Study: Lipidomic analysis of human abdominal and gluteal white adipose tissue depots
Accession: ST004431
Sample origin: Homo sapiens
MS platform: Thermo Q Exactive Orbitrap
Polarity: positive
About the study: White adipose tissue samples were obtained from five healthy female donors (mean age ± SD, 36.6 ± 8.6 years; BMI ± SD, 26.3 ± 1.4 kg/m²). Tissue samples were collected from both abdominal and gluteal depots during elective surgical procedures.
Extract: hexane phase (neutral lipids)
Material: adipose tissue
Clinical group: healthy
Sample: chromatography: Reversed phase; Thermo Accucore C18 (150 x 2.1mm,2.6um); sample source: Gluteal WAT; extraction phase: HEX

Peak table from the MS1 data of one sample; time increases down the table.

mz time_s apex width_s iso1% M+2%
483.380 705 5.6e4 19 - -
575.492 707 4.1e5 13 39 -
456.142 707 6.6e4 29 - -
362.291 707 6.5e4 40 - -
426.843 710 8.6e4 80 - -
793.599 710 7.9e4 13 - -
655.573 710 6.9e4 37 - -
788.643 710 6.8e4 11 - -
486.380 710 6.7e4 24 - -
651.337 710 6.7e4 29 - -
378.902 713 6.4e4 21 - -
670.562 715 2.4e5 45 44 -
675.518 715 1.4e5 19 - -
317.116 715 9.5e4 147 - -
412.854 715 7.2e4 80 - -
660.558 718 7.6e5 19 41 13
665.514 718 5.0e5 19 41 -
634.542 718 4.3e5 13 - -
639.498 718 3.7e5 13 - -
1148.329 718 3.0e5 11 - -
1146.329 718 2.9e5 11 - -
746.566 718 7.1e4 19 - -
439.873 718 6.7e4 32 - -
631.472 721 1.2e6 13 36 -
710.475 721 6.7e5 13 46 -
311.258 721 3.7e5 19 - -
285.243 721 1.9e5 32 - -
593.516 721 1.4e5 11 - -
340.294 721 1.1e5 24 - -
906.847 721 8.1e4 45 - -
605.456 723 1.0e6 13 35 -
406.281 723 6.8e5 294 - -
549.489 723 3.9e5 16 40 -
633.490 723 3.9e5 13 - -
744.171 723 3.7e5 16 56 47
623.370 723 2.9e5 11 - -
696.578 723 1.6e5 126 44 -
696.651 723 1.1e5 11 - -
537.357 723 9.7e4 43 - -
518.407 723 9.5e4 163 - -
